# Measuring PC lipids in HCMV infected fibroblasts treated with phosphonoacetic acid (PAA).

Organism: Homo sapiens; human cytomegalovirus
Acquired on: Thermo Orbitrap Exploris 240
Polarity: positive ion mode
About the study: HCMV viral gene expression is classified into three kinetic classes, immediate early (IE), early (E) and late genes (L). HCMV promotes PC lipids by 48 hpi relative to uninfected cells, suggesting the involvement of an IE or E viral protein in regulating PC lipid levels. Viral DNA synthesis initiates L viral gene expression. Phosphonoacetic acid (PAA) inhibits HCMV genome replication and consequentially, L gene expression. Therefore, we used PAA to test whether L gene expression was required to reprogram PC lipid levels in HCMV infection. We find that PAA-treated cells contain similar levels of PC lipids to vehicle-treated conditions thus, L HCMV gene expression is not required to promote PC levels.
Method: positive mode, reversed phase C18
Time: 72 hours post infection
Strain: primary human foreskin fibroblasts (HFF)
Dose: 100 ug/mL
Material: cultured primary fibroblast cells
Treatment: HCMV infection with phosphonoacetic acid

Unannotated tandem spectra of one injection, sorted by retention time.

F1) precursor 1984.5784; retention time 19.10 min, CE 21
585.819 [85]; 426.159 [100]; 297.676 [97]; 256.339 [89]; 233.739 [92]; 189.783 [94]; 177.789 [97]

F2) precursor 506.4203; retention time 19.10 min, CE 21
421.665 [83]; 294.909 [100]; 216.063 [87]; 127.883 [92]; 116.107 [96]; 112.040 [94]

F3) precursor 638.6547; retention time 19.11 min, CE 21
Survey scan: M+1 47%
538.541 [19]; 446.174 [14]; 352.117 [15]; 301.890 [14]; 278.115 [12]; 242.194 [14]; 212.123 [13]; 190.083 [16]; 102.128 [100]; 73.001 [15]

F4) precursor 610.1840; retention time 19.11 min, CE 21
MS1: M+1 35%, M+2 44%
610.185 [100]; 549.384 [10]; 537.533 [12]; 515.799 [11]; 499.825 [13]; 473.446 [12]; 355.070 [86]; 299.062 [16]; 285.008 [16]; 160.069 [10]

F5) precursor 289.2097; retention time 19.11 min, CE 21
206.111 [9]; 200.999 [10]; 118.956 [10]; 88.112 [100]; 52.031 [9]

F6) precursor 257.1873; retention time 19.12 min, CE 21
257.188 [100]; 230.762 [1]; 196.005 [2]; 195.013 [3]; 180.226 [1]; 131.109 [1]; 130.982 [1]

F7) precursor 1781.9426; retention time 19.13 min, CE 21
1687.499 [99]; 1559.317 [89]; 842.981 [77]; 842.162 [78]; 795.380 [100]; 359.456 [98]; 357.168 [84]; 356.227 [70]; 337.503 [72]; 316.443 [69]; 201.768 [91]

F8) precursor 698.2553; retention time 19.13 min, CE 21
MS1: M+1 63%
698.254 [100]; 555.568 [19]; 369.120 [31]; 368.937 [18]; 295.104 [23]; 239.095 [18]; 221.084 [31]; 175.103 [16]; 148.822 [20]; 89.937 [17]

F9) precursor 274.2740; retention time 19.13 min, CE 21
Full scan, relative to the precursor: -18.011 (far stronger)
274.274 [100]; 59.140 [6]; 57.422 [6]; 56.840 [5]; 55.329 [8]

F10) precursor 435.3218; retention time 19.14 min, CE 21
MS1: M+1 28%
435.325 [100]; 320.700 [25]; 279.250 [24]; 133.021 [27]

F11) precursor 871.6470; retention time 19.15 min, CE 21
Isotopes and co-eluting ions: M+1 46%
871.646 [12]; 631.790 [10]; 571.170 [11]; 501.025 [10]; 485.823 [10]; 242.909 [9]; 209.201 [100]; 116.139 [9]; 115.891 [10]

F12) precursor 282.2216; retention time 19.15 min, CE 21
282.221 [100]; 228.167 [4]; 124.830 [4]; 119.065 [4]; 95.961 [4]; 90.977 [3]; 80.886 [4]; 80.079 [4]

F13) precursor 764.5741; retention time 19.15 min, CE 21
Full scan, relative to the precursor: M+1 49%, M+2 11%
764.574 [38]; 102.128 [100]

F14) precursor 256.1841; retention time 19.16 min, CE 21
256.184 [100]; 194.009 [4]; 174.106 [1]; 125.107 [1]

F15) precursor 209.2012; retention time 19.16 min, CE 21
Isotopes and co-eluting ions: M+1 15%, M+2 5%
209.201 [100]; 167.034 [1]; 149.023 [4]

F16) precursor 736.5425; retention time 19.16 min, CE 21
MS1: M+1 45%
736.542 [100]; 663.454 [13]; 607.391 [13]; 551.326 [7]; 495.264 [4]; 408.823 [3]; 384.047 [3]; 327.669 [3]; 176.229 [3]

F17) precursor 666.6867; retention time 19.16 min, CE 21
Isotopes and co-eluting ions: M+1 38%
666.688 [21]; 652.540 [6]; 565.569 [15]; 498.276 [7]; 497.277 [5]; 369.274 [5]; 324.372 [5]; 157.822 [6]; 102.128 [100]

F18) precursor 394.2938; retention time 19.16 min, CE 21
394.297 [39]; 304.221 [30]; 295.297 [38]; 274.058 [29]; 230.096 [35]; 209.117 [100]; 149.023 [53]; 119.033 [32]

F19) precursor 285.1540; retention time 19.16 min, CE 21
285.154 [100]; 243.107 [65]; 241.091 [33]; 201.060 [59]; 159.013 [60]; 137.838 [9]; 116.966 [54]; 115.066 [9]; 87.122 [10]; 70.062 [11]

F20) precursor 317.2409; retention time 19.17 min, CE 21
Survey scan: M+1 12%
208.206 [11]; 118.838 [9]; 102.128 [100]; 71.044 [9]; 59.967 [12]

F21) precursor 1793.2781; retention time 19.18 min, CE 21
373.385 [91]; 326.429 [95]; 318.177 [98]; 258.911 [92]; 221.229 [100]; 204.882 [89]; 157.559 [87]

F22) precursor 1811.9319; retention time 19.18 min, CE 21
1776.873 [100]; 1330.145 [73]; 1111.658 [74]; 865.259 [74]; 576.487 [75]; 542.591 [72]; 450.342 [67]; 265.797 [74]; 253.917 [75]; 204.913 [79]; 191.552 [78]; 159.924 [76]

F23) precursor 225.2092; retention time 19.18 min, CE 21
102.128 [100]; 100.112 [85]; 88.112 [10]

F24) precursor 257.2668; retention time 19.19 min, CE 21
257.267 [100]; 196.005 [1]; 195.013 [2]; 177.935 [1]; 86.908 [1]

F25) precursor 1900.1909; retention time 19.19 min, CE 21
1747.741 [21]; 1689.040 [24]; 1347.747 [23]; 1131.179 [20]; 964.584 [18]; 705.569 [25]; 588.157 [19]; 444.134 [16]; 412.632 [19]; 381.606 [18]; 359.042 [20]; 258.205 [28]; 203.085 [100]; 162.149 [17]

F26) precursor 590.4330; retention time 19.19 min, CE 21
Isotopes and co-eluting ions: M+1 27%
590.429 [37]; 531.659 [19]; 498.684 [20]; 453.010 [19]; 372.109 [19]; 357.673 [23]; 203.085 [86]; 118.946 [18]; 102.128 [100]; 69.972 [18]

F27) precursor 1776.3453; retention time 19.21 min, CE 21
1230.614 [96]; 634.967 [92]; 453.732 [89]; 399.638 [100]; 393.748 [79]; 377.922 [84]; 348.554 [100]

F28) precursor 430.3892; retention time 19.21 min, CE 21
430.390 [11]; 311.295 [7]; 158.964 [100]; 116.045 [6]; 115.048 [6]; 64.977 [14]

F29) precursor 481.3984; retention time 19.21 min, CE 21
440.849 [13]; 440.538 [8]; 422.840 [77]; 401.303 [7]; 381.801 [39]; 365.083 [8]; 363.790 [100]; 324.396 [8]; 319.799 [12]; 318.793 [24]; 180.795 [8]; 111.989 [7]; 105.016 [7]

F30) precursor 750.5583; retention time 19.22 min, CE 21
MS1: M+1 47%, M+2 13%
750.558 [55]; 88.112 [100]

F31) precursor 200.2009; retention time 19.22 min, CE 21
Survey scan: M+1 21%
200.201 [100]; 140.143 [32]

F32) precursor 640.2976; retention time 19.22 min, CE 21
611.447 [19]; 510.039 [17]; 501.126 [17]; 420.006 [19]; 405.323 [17]; 366.339 [19]; 336.883 [17]; 149.058 [17]; 102.128 [100]

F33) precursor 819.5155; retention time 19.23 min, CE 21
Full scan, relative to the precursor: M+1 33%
726.603 [65]; 699.271 [61]; 498.716 [54]; 312.023 [48]; 301.698 [57]; 286.198 [56]; 256.287 [59]; 202.090 [94]; 191.145 [54]; 164.186 [57]; 156.175 [100]

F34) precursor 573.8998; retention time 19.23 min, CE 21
546.007 [65]; 517.464 [67]; 462.763 [78]; 365.327 [67]; 344.946 [70]; 317.209 [55]; 245.287 [70]; 158.964 [100]; 152.133 [63]; 141.159 [64]

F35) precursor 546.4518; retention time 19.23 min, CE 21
156.138 [100]; 134.873 [34]; 134.147 [33]; 83.013 [30]; 76.101 [29]; 73.054 [28]

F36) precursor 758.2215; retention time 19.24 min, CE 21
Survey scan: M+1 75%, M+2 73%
758.221 [100]; 681.765 [3]; 612.931 [3]; 503.107 [8]; 429.088 [10]; 415.036 [10]; 359.029 [13]; 355.070 [13]; 341.018 [9]; 300.338 [4]; 299.062 [23]; 285.010 [5]; 281.051 [12]; 249.271 [3]; 239.094 [4]; 225.043 [4]; 221.084 [10]; 196.830 [3]; 149.045 [7]; 114.859 [3]; 102.128 [3]

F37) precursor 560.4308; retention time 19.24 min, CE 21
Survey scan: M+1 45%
518.451 [55]; 310.064 [51]; 225.934 [54]; 170.154 [100]; 81.932 [49]; 60.061 [48]

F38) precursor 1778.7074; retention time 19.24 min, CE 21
1242.096 [91]; 888.647 [82]; 824.767 [86]; 557.465 [84]; 531.450 [100]; 451.283 [89]; 428.698 [97]; 287.688 [86]; 274.460 [82]; 259.674 [89]; 205.514 [86]; 190.395 [78]

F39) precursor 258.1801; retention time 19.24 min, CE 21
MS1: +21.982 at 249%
258.179 [100]; 196.005 [7]; 82.870 [3]; 59.065 [4]

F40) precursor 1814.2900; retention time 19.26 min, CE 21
1646.437 [91]; 1203.296 [87]; 1150.540 [81]; 1093.172 [95]; 970.639 [82]; 547.156 [86]; 469.354 [100]; 457.310 [87]; 326.215 [89]; 306.126 [78]; 267.257 [91]

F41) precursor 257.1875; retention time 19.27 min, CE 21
257.187 [100]; 202.090 [2]; 196.246 [1]; 195.013 [3]; 126.111 [1]; 76.943 [1]; 76.932 [1]; 58.904 [1]; 52.083 [1]

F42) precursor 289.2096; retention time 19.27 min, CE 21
278.704 [9]; 251.785 [9]; 164.623 [8]; 153.653 [9]; 133.529 [8]; 101.575 [9]; 98.308 [8]; 94.346 [8]; 88.112 [100]; 78.697 [8]; 60.134 [7]

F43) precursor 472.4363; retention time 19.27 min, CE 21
366.305 [40]; 303.017 [32]; 137.952 [35]; 102.128 [100]; 71.980 [43]; 57.889 [36]

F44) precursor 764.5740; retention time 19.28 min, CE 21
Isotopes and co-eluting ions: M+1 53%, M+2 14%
700.942 [14]; 563.415 [11]; 460.417 [12]; 359.347 [14]; 350.210 [11]; 279.306 [13]; 246.939 [12]; 166.169 [12]; 103.131 [32]; 102.128 [100]; 94.890 [11]; 86.067 [11]

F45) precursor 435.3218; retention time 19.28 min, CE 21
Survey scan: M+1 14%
435.325 [100]; 400.998 [35]; 233.076 [32]; 195.944 [31]; 183.007 [32]; 138.843 [32]; 118.060 [35]; 69.063 [35]

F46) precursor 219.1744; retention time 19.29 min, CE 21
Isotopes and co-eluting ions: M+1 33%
219.174 [100]; 182.800 [3]; 171.102 [2]; 107.026 [2]

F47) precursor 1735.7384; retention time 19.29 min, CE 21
1463.766 [83]; 1193.983 [89]; 1111.148 [100]; 919.985 [93]; 449.059 [71]; 448.118 [73]; 208.182 [69]; 167.494 [95]

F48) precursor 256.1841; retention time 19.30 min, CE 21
256.184 [100]; 194.009 [4]

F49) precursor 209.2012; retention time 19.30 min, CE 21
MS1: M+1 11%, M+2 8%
209.201 [100]; 167.034 [1]; 149.023 [4]

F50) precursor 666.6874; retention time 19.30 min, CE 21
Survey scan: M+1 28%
666.687 [29]; 610.399 [6]; 565.567 [16]; 518.490 [5]; 495.801 [6]; 479.124 [6]; 370.912 [6]; 355.385 [6]; 347.224 [6]; 134.121 [5]; 115.880 [5]; 102.128 [100]; 100.016 [5]; 78.048 [5]

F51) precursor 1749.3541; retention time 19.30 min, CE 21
1732.218 [96]; 1481.140 [82]; 1173.827 [89]; 923.266 [90]; 630.696 [91]; 472.776 [81]; 452.551 [93]; 359.458 [76]; 263.967 [100]; 257.963 [92]; 200.358 [95]; 199.301 [91]
